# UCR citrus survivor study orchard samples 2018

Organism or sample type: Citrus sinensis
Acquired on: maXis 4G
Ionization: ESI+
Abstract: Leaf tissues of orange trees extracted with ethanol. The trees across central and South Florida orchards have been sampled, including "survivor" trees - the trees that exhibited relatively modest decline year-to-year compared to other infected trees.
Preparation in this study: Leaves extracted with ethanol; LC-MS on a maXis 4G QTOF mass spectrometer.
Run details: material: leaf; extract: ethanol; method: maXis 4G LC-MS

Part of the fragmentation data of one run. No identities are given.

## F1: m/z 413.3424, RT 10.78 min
m/z, intensidade
413.345, 100
381.063, 22
187.110, 19
411.110, 17
411.303, 16
213.056, 15
411.212, 15
334.103, 14
157.127, 14
371.793, 14

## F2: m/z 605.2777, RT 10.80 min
m/z, intensidade
605.277, 100
349.141, 64
531.238, 18
345.238, 18
559.233, 15
346.238, 14
125.057, 13
603.290, 12
243.178, 12
430.224, 11

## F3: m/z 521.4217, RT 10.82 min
m/z, intensidade
521.423, 100
187.034, 17
519.409, 17
337.275, 16
518.349, 16
155.089, 12
281.084, 12
149.130, 12
141.990, 11
285.277, 11

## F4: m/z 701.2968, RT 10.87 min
m/z, intensidade
575.500, 100
701.291, 92
699.485, 77
573.492, 68
698.467, 39
81.068, 37
498.314, 37
294.144, 33
699.342, 32
183.043, 31

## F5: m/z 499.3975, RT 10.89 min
m/z, intensidade
499.398, 100
497.245, 6
259.099, 5
497.349, 5
123.042, 5
121.102, 3
215.129, 3
428.285, 3
159.121, 3
211.094, 3

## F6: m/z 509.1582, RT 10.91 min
m/z, intensidade
281.081, 100
507.368, 34
507.175, 28
251.067, 26
507.233, 24
341.231, 15
283.265, 15
122.108, 14
109.101, 14
165.091, 14

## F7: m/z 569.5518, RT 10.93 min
m/z, intensidade
267.266, 100
285.278, 60
567.377, 41
85.102, 34
109.098, 27
95.085, 19
268.274, 15
304.293, 14
151.147, 14
243.176, 13

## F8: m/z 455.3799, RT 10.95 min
m/z, intensidade
135.081, 100
453.221, 93
229.085, 92
123.043, 75
95.087, 62
354.270, 60
325.166, 57
182.133, 53
229.138, 53
453.333, 52

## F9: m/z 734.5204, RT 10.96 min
m/z, intensidade
734.522, 100
570.511, 17
571.508, 9
732.556, 4
731.388, 4
731.522, 4
306.277, 4
169.095, 4
435.322, 4
165.056, 3

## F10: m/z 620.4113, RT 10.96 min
m/z, intensidade
620.408, 100
618.400, 11
617.479, 10
609.916, 10
297.130, 10
361.133, 10
161.095, 9
219.801, 9
346.729, 9
173.125, 9

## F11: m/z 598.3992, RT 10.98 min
m/z, intensidade
598.396, 100
596.284, 11
596.596, 11
595.407, 10
123.040, 8
596.454, 7
263.129, 7
595.302, 7
440.259, 7
596.534, 7

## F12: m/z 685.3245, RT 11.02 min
m/z, intensidade
639.287, 100
685.319, 59
640.291, 53
641.331, 49
551.265, 46
642.337, 33
525.287, 27
611.291, 26
612.296, 26
552.274, 26

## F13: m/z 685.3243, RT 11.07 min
m/z, intensidade
639.283, 100
685.324, 72
641.330, 69
640.277, 45
524.282, 35
525.284, 33
642.332, 33
551.274, 31
552.269, 31
611.288, 24

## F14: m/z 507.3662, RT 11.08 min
m/z, intensidade
507.367, 100
281.078, 14
505.413, 7
251.069, 6
505.367, 6
229.092, 5
315.285, 5
251.117, 5
463.320, 5
295.157, 4

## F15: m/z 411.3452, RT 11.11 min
m/z, intensidade
411.344, 100
209.085, 4
133.101, 3
223.095, 3
385.015, 2
109.101, 2
287.901, 2
409.345, 2
243.075, 2
305.154, 2

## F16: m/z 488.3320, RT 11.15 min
m/z, intensidade
488.333, 100
145.104, 4
485.366, 4
259.093, 4
144.086, 4
251.074, 4
449.342, 4
485.416, 4
486.367, 3
125.095, 3

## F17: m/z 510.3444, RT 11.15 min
m/z, intensidade
510.348, 100
251.067, 89
281.078, 62
507.372, 33
508.357, 30
256.265, 26
471.239, 26
125.098, 21
433.411, 20
265.089, 20

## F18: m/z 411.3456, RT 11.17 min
m/z, intensidade
411.346, 100
409.217, 26
409.183, 12
395.372, 10
409.342, 9
164.138, 9
336.326, 8
327.101, 7
159.113, 7
165.087, 7

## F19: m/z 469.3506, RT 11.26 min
m/z, intensidade
469.348, 100
467.378, 9
467.261, 8
202.764, 6
81.040, 6
283.113, 6
467.343, 6
431.253, 6
179.012, 6
83.083, 5

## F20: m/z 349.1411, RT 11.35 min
m/z, intensidade
349.141, 100
290.149, 6
179.149, 6
347.219, 6
241.951, 6
81.060, 5
293.143, 5
293.203, 5
311.271, 5
347.276, 5

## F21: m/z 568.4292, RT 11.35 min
m/z, intensidade
568.427, 100
338.262, 46
565.405, 40
476.369, 40
83.085, 36
148.126, 36
208.123, 30
312.304, 29
173.133, 27
199.150, 27

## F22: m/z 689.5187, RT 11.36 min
m/z, intensidade
689.518, 100
349.144, 1
687.484, 1
350.153, 1
387.193, 1
687.358, 1
209.078, 1
243.174, 1
686.482, 1
180.107, 1

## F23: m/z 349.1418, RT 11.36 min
m/z, intensidade
349.144, 100
123.078, 10
347.188, 9
123.121, 7
291.155, 6
219.989, 5
227.077, 5
248.116, 5
117.961, 5
116.965, 5

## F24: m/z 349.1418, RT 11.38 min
m/z, intensidade
349.144, 100
334.823, 8
245.111, 7
251.089, 6
281.146, 6
169.130, 6
121.101, 5
347.028, 5
295.117, 5
133.104, 5

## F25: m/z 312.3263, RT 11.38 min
m/z, intensidade
312.328, 100
139.988, 7
286.157, 7
123.045, 6
97.069, 6
177.165, 6
215.032, 6
233.116, 6
137.096, 5
257.080, 5

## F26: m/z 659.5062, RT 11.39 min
m/z, intensidade
659.509, 100
657.514, 5
657.462, 4
587.510, 4
656.435, 4
656.483, 4
387.269, 4
326.854, 3
123.037, 3
327.141, 3

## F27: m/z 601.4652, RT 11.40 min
m/z, intensidade
601.465, 100
599.260, 26
599.495, 5
598.452, 2
599.339, 2
237.110, 2
181.087, 2
171.068, 2
164.090, 2
337.201, 2

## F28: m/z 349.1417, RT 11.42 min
m/z, intensidade
349.141, 100
147.114, 5
329.139, 4
171.031, 4
347.155, 4
109.099, 3
347.244, 3
326.993, 3
193.202, 3
318.996, 3

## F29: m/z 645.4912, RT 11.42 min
m/z, intensidade
645.491, 100
335.182, 52
391.210, 27
643.289, 23
392.217, 8
643.478, 7
336.188, 6
349.142, 6
313.272, 6
519.417, 5

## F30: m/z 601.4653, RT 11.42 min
m/z, intensidade
601.465, 100
599.263, 78
483.176, 3
599.453, 2
345.240, 2
243.171, 1
599.501, 1
498.200, 1
572.238, 1
125.059, 1

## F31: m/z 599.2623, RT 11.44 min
m/z, intensidade
599.263, 100
498.207, 4
483.172, 3
597.493, 2
259.095, 2
571.227, 2
89.061, 2
484.180, 2
572.237, 1
596.594, 1

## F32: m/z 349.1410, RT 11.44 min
m/z, intensidade
349.143, 100
347.263, 6
199.149, 4
347.211, 4
163.121, 4
219.215, 3
293.053, 3
77.006, 3
150.961, 3
292.234, 3

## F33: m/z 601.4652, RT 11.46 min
m/z, intensidade
601.466, 100
599.265, 63
345.242, 12
599.505, 7
598.449, 7
483.184, 6
599.444, 5
531.410, 5
119.083, 4
125.058, 4

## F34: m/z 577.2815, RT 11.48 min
m/z, intensidade
577.280, 100
503.244, 47
549.289, 45
349.140, 14
550.292, 13
421.238, 11
477.225, 11
405.208, 10
460.228, 10
353.198, 8

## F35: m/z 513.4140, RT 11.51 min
m/z, intensidade
513.412, 100
511.367, 5
259.100, 3
511.285, 2
510.361, 2
269.140, 2
510.912, 2
511.435, 1
262.253, 1
283.275, 1

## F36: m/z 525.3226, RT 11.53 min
m/z, intensidade
525.323, 100
523.302, 4
523.235, 4
522.603, 3
485.370, 2
265.136, 2
344.161, 2
523.379, 2
124.044, 1
91.038, 1

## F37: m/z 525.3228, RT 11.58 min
m/z, intensidade
525.324, 100
523.396, 4
523.262, 3
481.370, 3
482.362, 2
522.614, 2
345.234, 1
382.203, 1
195.055, 1
265.077, 1

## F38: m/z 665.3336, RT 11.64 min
m/z, intensidade
665.337, 100
559.272, 73
619.295, 34
549.285, 30
560.273, 20
663.467, 15
620.293, 15
503.243, 14
420.229, 14
587.266, 14

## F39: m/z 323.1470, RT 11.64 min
m/z, intensidade
281.079, 100
323.147, 92
255.067, 43
297.114, 41
239.068, 39
299.093, 38
241.047, 34
227.070, 28
211.076, 26
151.149, 23

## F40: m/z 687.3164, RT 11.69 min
m/z, intensidade
687.314, 100
542.221, 36
684.475, 33
685.505, 29
527.207, 24
643.305, 23
643.272, 22
528.214, 20
685.427, 17
241.001, 15

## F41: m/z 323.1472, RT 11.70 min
m/z, intensidade
323.148, 100
281.079, 75
239.070, 35
227.069, 32
285.109, 30
255.073, 28
297.113, 28
259.097, 26
253.089, 26
241.052, 23

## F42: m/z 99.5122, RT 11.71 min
m/z, intensidade
97.009, 100
78.999, 81
88.002, 38
89.001, 34
84.945, 21
98.006, 21
79.997, 18
84.993, 17

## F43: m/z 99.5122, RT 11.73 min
m/z, intensidade
97.011, 100
88.004, 59
78.999, 47
98.007, 40
79.995, 22
84.941, 4

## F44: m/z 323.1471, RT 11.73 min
m/z, intensidade
323.146, 100
281.077, 31
213.053, 29
241.050, 22
299.086, 18
271.093, 16
297.115, 15
243.071, 11
231.065, 11
285.114, 11

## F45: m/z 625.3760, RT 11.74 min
m/z, intensidade
625.374, 100
497.424, 15
623.360, 11
622.314, 5
498.431, 3
622.032, 2
123.041, 2
117.089, 2
549.275, 2
421.267, 1

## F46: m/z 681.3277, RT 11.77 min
m/z, intensidade
681.329, 100
593.279, 83
549.281, 59
503.243, 55
679.446, 41
491.193, 38
421.233, 38
679.366, 33
489.218, 28
594.284, 28

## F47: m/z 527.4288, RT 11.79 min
m/z, intensidade
527.431, 100
525.258, 11
443.363, 6
109.062, 6
288.021, 5
502.356, 5
193.089, 5
123.047, 4
488.449, 4
262.250, 4

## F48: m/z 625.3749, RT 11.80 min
m/z, intensidade
625.375, 100
497.424, 8
622.326, 6
498.431, 2
323.156, 2
123.038, 2
327.141, 2
540.003, 2
342.314, 2
621.289, 2

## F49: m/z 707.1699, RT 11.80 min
m/z, intensidade
707.169, 100
704.505, 6
705.489, 6
704.386, 5
184.886, 4
280.319, 4
267.999, 4
704.543, 4
451.371, 3
139.110, 3

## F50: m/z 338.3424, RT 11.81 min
m/z, intensidade
338.344, 100
95.085, 18
111.116, 13
83.083, 13
254.247, 12
93.069, 12
123.120, 12
107.087, 12
109.102, 10
156.070, 9

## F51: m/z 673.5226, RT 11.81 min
m/z, intensidade
673.523, 100
671.488, 41
349.137, 17
335.213, 6
549.483, 6
671.356, 6
391.247, 5
337.284, 4
550.517, 3
669.477, 3

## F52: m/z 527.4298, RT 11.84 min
m/z, intensidade
527.428, 100
525.413, 13
525.319, 6
280.268, 4
197.075, 3
200.949, 3
524.356, 3
237.218, 2
502.086, 2
113.095, 2

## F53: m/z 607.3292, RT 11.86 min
m/z, intensidade
607.326, 100
561.285, 51
349.143, 33
461.229, 31
562.293, 29
460.220, 14
281.078, 12
133.107, 12
533.256, 11
447.227, 10

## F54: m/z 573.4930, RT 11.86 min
m/z, intensidade
573.496, 100
571.453, 39
345.240, 31
349.141, 25
571.709, 21
123.039, 20
239.128, 16
125.056, 15
183.101, 15
344.228, 15

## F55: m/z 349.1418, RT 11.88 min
m/z, intensidade
349.146, 100
347.204, 12
177.088, 11
331.941, 11
233.041, 11
244.072, 11
137.058, 9
229.095, 9
245.160, 9
162.905, 9

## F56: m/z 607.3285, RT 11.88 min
m/z, intensidade
607.327, 100
561.282, 34
562.287, 23
461.230, 15
349.142, 14
605.379, 11
434.245, 11
462.236, 11
448.242, 10
533.254, 9

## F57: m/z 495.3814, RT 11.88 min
m/z, intensidade
495.384, 100
265.080, 40
493.231, 35
493.350, 18
123.115, 16
193.083, 16
209.077, 16
493.385, 15
200.072, 13
249.091, 13

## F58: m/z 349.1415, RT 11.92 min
m/z, intensidade
349.143, 100
257.268, 12
259.105, 8
347.150, 8
124.044, 7
270.999, 7
195.102, 5
313.950, 5
347.220, 5
282.052, 5

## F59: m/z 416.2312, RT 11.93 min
m/z, intensidade
95.084, 100
81.070, 98
287.124, 83
131.084, 69
163.150, 68
332.152, 62
286.128, 61
261.217, 46
105.069, 44
335.257, 44

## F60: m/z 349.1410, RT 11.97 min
m/z, intensidade
349.143, 100
245.082, 8
234.124, 8
182.987, 8
347.257, 7
123.040, 7
181.085, 7
243.060, 7
85.028, 6
303.233, 6

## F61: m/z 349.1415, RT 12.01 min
m/z, intensidade
349.145, 100
333.144, 6
149.099, 6
293.217, 6
171.081, 5
347.189, 5
125.093, 5
123.082, 4
179.068, 4
296.171, 4

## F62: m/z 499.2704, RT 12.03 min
m/z, intensidade
497.378, 100
497.266, 34
91.038, 29
85.028, 24
263.237, 24
337.171, 22
497.224, 22
123.041, 22
358.194, 20
337.268, 19

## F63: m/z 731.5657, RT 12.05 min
m/z, intensidade
731.566, 100
729.408, 5
729.562, 5
349.148, 4
280.126, 3
209.158, 3
621.446, 3
149.134, 2
602.540, 2
671.481, 2

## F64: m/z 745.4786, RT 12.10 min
m/z, intensidade
745.483, 100
148.998, 56
743.466, 32
81.070, 19
599.499, 19
621.492, 18
306.270, 15
743.417, 14
301.216, 13
135.114, 12

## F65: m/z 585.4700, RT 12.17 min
m/z, intensidade
585.471, 100
583.452, 30
582.333, 8
181.086, 5
583.345, 5
583.388, 5
327.163, 5
252.116, 5
117.093, 5
389.260, 5

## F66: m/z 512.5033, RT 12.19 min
m/z, intensidade
512.506, 100
256.265, 26
283.264, 23
284.267, 14
282.079, 12
510.428, 10
121.099, 10
209.082, 8
113.058, 8
283.112, 7

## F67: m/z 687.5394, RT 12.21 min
m/z, intensidade
687.540, 100
685.433, 11
685.533, 8
123.040, 6
239.095, 5
685.340, 5
322.074, 4
335.150, 4
311.149, 4
349.160, 3

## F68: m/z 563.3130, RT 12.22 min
m/z, intensidade
563.311, 100
403.189, 45
561.471, 8
560.467, 7
404.194, 7
560.526, 5
283.276, 3
561.369, 3
173.100, 3
307.182, 3

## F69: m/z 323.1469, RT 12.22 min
m/z, intensidade
323.145, 100
281.079, 58
241.045, 19
285.110, 15
255.066, 15
282.084, 14
297.112, 13
183.080, 11
321.245, 10
155.087, 9

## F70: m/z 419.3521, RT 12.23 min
m/z, intensidade
419.354, 100
153.055, 99
154.058, 18
125.058, 4
363.175, 4
303.056, 4
417.369, 3
137.135, 2
155.014, 2
417.312, 2

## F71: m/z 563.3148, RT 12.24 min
m/z, intensidade
563.317, 100
403.187, 22
282.280, 18
561.135, 16
561.447, 15
560.534, 14
561.392, 12
239.128, 9
207.072, 7
560.469, 7

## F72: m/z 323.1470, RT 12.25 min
m/z, intensidade
323.146, 100
241.050, 54
281.078, 34
297.111, 16
185.062, 11
211.072, 11
285.103, 10
165.073, 9
271.098, 8
241.878, 8

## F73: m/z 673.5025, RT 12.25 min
m/z, intensidade
673.504, 100
349.142, 14
671.333, 14
670.464, 12
671.467, 10
335.217, 9
669.976, 8
549.481, 7
137.058, 6
339.294, 6

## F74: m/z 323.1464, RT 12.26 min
m/z, intensidade
323.149, 100
281.080, 22
321.168, 15
211.074, 13
239.072, 12
213.059, 11
297.112, 11
255.065, 10
285.112, 10
227.071, 8

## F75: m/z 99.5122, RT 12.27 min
m/z, intensidade
97.009, 100
89.001, 25
88.006, 18
93.055, 15
97.997, 9
84.054, 5

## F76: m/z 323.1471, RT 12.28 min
m/z, intensidade
323.151, 100
281.082, 47
255.065, 27
271.094, 20
241.049, 19
297.116, 13
282.090, 12
253.088, 12
285.113, 10
230.864, 8

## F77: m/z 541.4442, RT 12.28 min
m/z, intensidade
541.445, 100
281.076, 50
539.426, 23
539.313, 16
517.322, 15
539.274, 13
283.282, 11
181.089, 9
381.196, 9
123.042, 8

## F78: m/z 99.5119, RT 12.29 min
m/z, intensidade
97.009, 100
88.004, 96
78.999, 38
98.007, 29
89.001, 13
93.000, 13
79.995, 9

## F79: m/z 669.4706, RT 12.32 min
m/z, intensidade
669.463, 100
137.055, 10
345.241, 10
390.263, 10
251.124, 9
227.069, 9
249.107, 8
441.117, 7
666.489, 7
129.055, 6

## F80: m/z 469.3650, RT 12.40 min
m/z, intensidade
469.367, 100
467.262, 11
467.217, 9
137.057, 7
196.071, 5
209.074, 4
163.079, 3
237.155, 3
467.305, 3
467.370, 3

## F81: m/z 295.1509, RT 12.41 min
m/z, intensidade
295.152, 100
237.110, 45
123.042, 40
195.100, 23
293.132, 18
123.122, 14
237.150, 14
239.116, 13
244.108, 13
235.148, 12

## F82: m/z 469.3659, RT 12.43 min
m/z, intensidade
469.364, 100
467.262, 28
466.376, 11
223.092, 10
467.225, 10
267.121, 9
275.206, 8
279.128, 8
193.085, 8
282.064, 7

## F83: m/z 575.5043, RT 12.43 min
m/z, intensidade
573.493, 100
575.498, 66
95.083, 27
345.240, 21
573.303, 19
85.101, 19
181.080, 16
349.137, 15
183.072, 15
555.526, 14

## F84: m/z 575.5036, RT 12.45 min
m/z, intensidade
575.507, 100
573.493, 77
349.144, 65
573.405, 30
181.083, 28
350.151, 24
239.236, 22
572.480, 22
324.284, 22
573.282, 21

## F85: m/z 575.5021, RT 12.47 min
m/z, intensidade
575.496, 100
282.279, 32
573.488, 29
554.513, 23
572.531, 21
573.289, 20
573.540, 17
555.525, 13
296.259, 11
349.140, 11

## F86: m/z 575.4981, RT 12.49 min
m/z, intensidade
573.492, 100
282.282, 77
349.137, 55
573.278, 55
572.523, 54
95.085, 49
296.256, 41
350.148, 38
237.111, 37
117.091, 36

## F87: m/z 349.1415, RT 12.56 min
m/z, intensidade
349.141, 100
293.143, 8
179.068, 7
197.071, 6
346.335, 6
289.147, 6
195.096, 5
195.989, 5
309.137, 5
130.062, 4

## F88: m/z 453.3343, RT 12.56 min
m/z, intensidade
453.334, 100
187.039, 61
451.228, 23
209.078, 12
223.090, 10
451.298, 9
137.057, 7
163.074, 7
259.098, 7
238.915, 6

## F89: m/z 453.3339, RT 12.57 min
m/z, intensidade
453.335, 100
187.038, 63
451.187, 4
293.137, 3
451.264, 3
188.044, 2
205.047, 2
311.137, 2
253.111, 2
123.043, 2

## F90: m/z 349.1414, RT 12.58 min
m/z, intensidade
349.144, 100
142.100, 7
347.186, 7
148.077, 6
290.988, 6
243.071, 6
347.206, 6
277.112, 5
225.119, 5
185.023, 5

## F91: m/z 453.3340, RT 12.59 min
m/z, intensidade
453.335, 100
187.037, 45
188.040, 5
137.060, 3
205.049, 1
451.204, 1
223.097, 1
124.048, 1
451.230, 1
293.127, 1

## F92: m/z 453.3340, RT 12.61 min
m/z, intensidade
453.335, 100
187.037, 51
188.040, 5
451.228, 3
205.050, 2
267.123, 2
451.191, 1
206.049, 1
451.266, 1
181.087, 1

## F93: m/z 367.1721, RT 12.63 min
m/z, intensidade
367.175, 100
137.057, 26
123.044, 24
365.194, 23
181.083, 20
365.157, 19
237.109, 17
184.887, 13
306.140, 13
160.996, 12

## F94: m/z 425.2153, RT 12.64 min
m/z, intensidade
425.215, 100
423.239, 41
165.092, 36
423.202, 34
205.123, 31
137.095, 27
175.114, 21
423.273, 21
147.115, 20
101.074, 20

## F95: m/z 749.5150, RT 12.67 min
m/z, intensidade
749.518, 100
746.478, 70
747.493, 53
148.997, 44
745.467, 20
193.087, 19
325.210, 19
301.212, 19
123.118, 17
467.262, 17

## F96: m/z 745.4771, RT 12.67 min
m/z, intensidade
745.478, 100
743.464, 35
743.555, 18
148.997, 18
151.078, 16
743.383, 16
170.979, 14
109.102, 13
124.117, 12
300.061, 12

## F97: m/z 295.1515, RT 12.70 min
m/z, intensidade
295.153, 100
237.116, 50
293.134, 48
123.040, 32
81.033, 23
237.067, 21
97.064, 20
195.097, 18
147.010, 18
182.094, 18

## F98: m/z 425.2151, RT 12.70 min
m/z, intensidade
425.216, 100
423.197, 74
423.236, 49
123.040, 27
237.111, 26
205.124, 18
135.080, 17
295.150, 17
413.270, 15
195.079, 15

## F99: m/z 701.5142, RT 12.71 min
m/z, intensidade
575.505, 100
576.506, 50
573.489, 24
577.518, 18
699.531, 11
574.492, 8
313.276, 6
81.069, 5
239.237, 5
95.086, 5

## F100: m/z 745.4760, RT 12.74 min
m/z, intensidade
745.479, 100
743.562, 28
743.456, 23
123.039, 12
743.352, 11
263.242, 11
301.210, 10
149.002, 10
121.060, 9
737.104, 9

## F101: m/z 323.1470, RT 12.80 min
m/z, intensidade
323.148, 100
281.078, 27
213.056, 12
255.064, 12
285.112, 11
225.094, 10
211.077, 9
321.176, 9
299.088, 8
241.050, 8

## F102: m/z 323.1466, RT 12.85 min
m/z, intensidade
323.146, 100
281.080, 49
239.072, 22
321.168, 16
282.088, 12
285.112, 11
321.133, 9
155.087, 8
217.055, 8
321.207, 8

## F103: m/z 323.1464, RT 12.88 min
m/z, intensidade
323.146, 100
281.079, 50
241.048, 17
213.054, 16
239.072, 13
255.070, 13
321.168, 11
294.075, 9
203.035, 8
243.883, 7

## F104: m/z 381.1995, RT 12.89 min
m/z, intensidade
313.145, 100
381.196, 40
257.080, 33
379.205, 18
314.150, 18
271.099, 17
321.173, 14
313.109, 12
237.112, 12
123.041, 11

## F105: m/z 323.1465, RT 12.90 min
m/z, intensidade
323.147, 100
281.077, 30
271.097, 19
211.076, 17
299.086, 16
229.048, 16
297.112, 16
261.901, 14
255.065, 13
241.054, 13

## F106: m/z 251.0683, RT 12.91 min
m/z, intensidade
116.983, 100
83.088, 92
216.069, 82
109.065, 79
80.950, 74
221.973, 72
176.992, 64
179.072, 59
115.966, 56
235.100, 56

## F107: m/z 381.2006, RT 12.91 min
m/z, intensidade
313.144, 100
257.080, 16
215.031, 15
379.237, 14
314.146, 13
271.098, 11
137.058, 8
379.210, 8
200.045, 8
181.081, 7

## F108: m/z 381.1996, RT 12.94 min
m/z, intensidade
313.145, 100
257.080, 44
314.140, 19
379.179, 16
123.042, 15
379.203, 10
259.098, 10
313.110, 10
201.053, 9
379.269, 9

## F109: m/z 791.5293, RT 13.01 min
m/z, intensidade
791.528, 100
535.281, 11
789.540, 7
789.585, 7
789.340, 6
787.586, 6
789.860, 5
153.051, 5
747.952, 4
511.286, 4

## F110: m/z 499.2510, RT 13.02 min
m/z, intensidade
497.265, 100
499.250, 79
123.041, 42
309.167, 37
137.057, 22
311.146, 21
311.190, 20
283.116, 20
496.280, 20
255.117, 19

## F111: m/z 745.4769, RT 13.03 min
m/z, intensidade
745.473, 100
743.465, 21
743.408, 16
743.613, 15
742.526, 15
99.119, 15
179.069, 15
170.980, 14
308.299, 14
742.565, 14

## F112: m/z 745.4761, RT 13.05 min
m/z, intensidade
745.477, 100
301.213, 19
743.596, 18
489.239, 17
743.460, 14
148.998, 13
743.638, 13
601.517, 12
302.224, 10
743.348, 9

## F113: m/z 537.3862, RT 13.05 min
m/z, intensidade
537.384, 100
262.253, 69
282.279, 51
281.077, 47
489.813, 42
518.498, 30
519.501, 18
172.863, 17
179.070, 14
535.258, 13

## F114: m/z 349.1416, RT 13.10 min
m/z, intensidade
349.143, 100
153.053, 10
305.214, 9
291.157, 8
181.083, 8
132.992, 7
326.128, 7
209.125, 7
347.213, 7
97.103, 7

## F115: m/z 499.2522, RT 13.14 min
m/z, intensidade
499.250, 100
497.240, 42
251.129, 37
123.041, 36
197.081, 28
424.190, 26
179.073, 24
237.110, 21
80.023, 21
209.079, 20

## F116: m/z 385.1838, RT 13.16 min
m/z, intensidade
385.188, 100
383.171, 55
123.042, 54
137.056, 54
197.079, 41
181.092, 32
383.212, 27
237.101, 23
315.161, 19
211.089, 18

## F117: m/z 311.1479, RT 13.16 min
m/z, intensidade
311.146, 100
309.131, 74
309.182, 28
237.112, 26
193.082, 23
185.058, 21
257.084, 21
123.042, 20
243.072, 18
309.232, 18

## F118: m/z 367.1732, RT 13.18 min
m/z, intensidade
123.039, 100
237.110, 86
365.150, 72
177.091, 52
365.230, 50
137.060, 46
365.203, 41
307.155, 38
365.261, 35
293.139, 31
